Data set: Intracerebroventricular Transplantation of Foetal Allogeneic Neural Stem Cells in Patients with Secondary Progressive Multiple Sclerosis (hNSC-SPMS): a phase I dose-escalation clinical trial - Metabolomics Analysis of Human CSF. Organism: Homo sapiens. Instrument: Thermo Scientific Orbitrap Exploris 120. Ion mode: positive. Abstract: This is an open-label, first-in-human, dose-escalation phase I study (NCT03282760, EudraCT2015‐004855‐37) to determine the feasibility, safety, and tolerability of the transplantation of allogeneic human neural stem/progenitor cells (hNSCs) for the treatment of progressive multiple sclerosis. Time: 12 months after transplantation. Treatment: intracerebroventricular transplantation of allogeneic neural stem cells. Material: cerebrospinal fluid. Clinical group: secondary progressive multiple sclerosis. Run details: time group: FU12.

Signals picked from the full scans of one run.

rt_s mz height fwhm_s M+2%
42 176.1280 2.3e5 1 -
42 417.0615 2.1e5 1 -
42 152.0473 2.0e5 1 -
42 188.1281 1.9e5 1 -
42 269.0741 1.7e5 1 -
42 174.1236 1.6e5 1 -
42 178.0862 1.3e5 1 -
42 173.0420 1.2e5 2 -
42 172.1331 9.5e4 1 -
42 110.0602 9.0e4 1 -
42 143.0815 7.9e4 1 -
43 472.9890 7.9e5 1 -
43 137.0458 7.4e5 1 -
43 384.1149 7.4e5 1 -
43 245.0767 7.3e5 1 -
43 252.9720 6.8e5 1 -
43 153.0407 6.5e5 1 -
43 276.1441 6.1e5 1 -
43 349.0617 5.8e5 1 -
43 212.9995 5.8e5 1 -
43 211.0688 5.7e5 1 -
43 157.0971 5.4e5 1 -
43 427.0085 5.3e5 1 -
43 153.0658 5.2e5 1 -
43 148.0427 4.8e5 1 -
43 247.1287 4.6e5 1 -
43 186.1124 4.5e5 1 -
43 144.9821 4.4e5 1 -
43 291.0698 3.6e5 1 -
43 242.9821 3.3e5 1 -
43 230.9901 3.2e5 1 -
43 367.1498 3.1e5 1 -
43 224.1280 3.0e5 1 -
43 189.0733 2.4e5 1 -
43 290.1597 2.2e5 1 -
43 133.0318 2.2e5 1 -
43 228.0867 2.2e5 1 -
43 174.1124 2.1e5 1 -
43 194.1175 2.0e5 1 -
43 209.0556 1.8e5 1 -
43 156.0767 1.7e5 1 -
43 115.0503 1.7e5 1 -
43 167.0558 1.7e5 2 -
43 102.1279 1.6e5 2 -
43 159.1128 1.4e5 2 -
43 143.0339 1.2e5 6 -
43 274.9540 1.2e5 1 -
43 172.0967 1.2e5 1 -
43 173.1284 1.1e5 1 -
43 218.9876 1.1e5 1 -
43 108.0810 1.0e5 1 -
43 170.0811 9.9e4 1 -
43 190.0711 9.9e4 1 -
43 113.0348 9.1e4 1 -
43 289.0407 8.9e4 1 -
43 176.0657 8.9e4 1 -
43 259.9834 7.6e4 1 -
43 112.0395 7.3e4 2 -
43 155.0815 6.5e4 2 -
43 142.0863 6.5e4 2 -
43 147.0652 5.6e4 2 -
43 140.0706 5.2e4 5 -
43 84.0445 6.7e5 3 -
43 250.0380 4.3e5 1 -
43 96.0446 3.6e5 1 -
43 217.1045 3.5e5 1 -
43 99.5124 2.1e5 1 -
43 168.0633 2.1e5 1 -
43 94.0653 1.9e5 2 -
43 146.0812 1.9e5 2 -
43 175.0477 1.7e5 1 -
43 141.9586 1.4e5 1 -
43 182.9851 1.4e5 1 -
43 191.9621 1.0e5 3 -
43 272.0199 1.0e5 1 -
43 152.0706 8.0e4 2 -
43 170.1175 7.2e4 2 -
43 187.1077 6.9e4 1 -
43 94.0452 5.9e4 2 -
43 135.0029 5.6e5 2 -
43 132.9873 3.8e5 1 -
43 209.0897 2.9e5 1 -
43 102.0551 2.4e5 6 -
43 261.1308 2.3e5 2 -
43 172.9769 2.3e5 2 -
43 111.0204 2.0e5 2 -
43 210.0501 1.5e5 1 -
43 113.9638 1.2e5 1 -
43 151.0353 1.0e5 3 -
43 233.9821 7.7e4 1 -
43 87.0918 7.5e4 3 -
43 195.1227 6.7e4 1 -
43 373.0250 6.2e4 1 -
43 156.0421 5.9e4 1 -
43 176.0293 5.1e4 1 -
43 265.9980 4.8e5 1 -
43 181.0719 4.3e5 4 -
43 477.1464 2.6e5 11 -
43 230.0214 2.2e5 1 -
43 205.0971 2.0e5 3 -
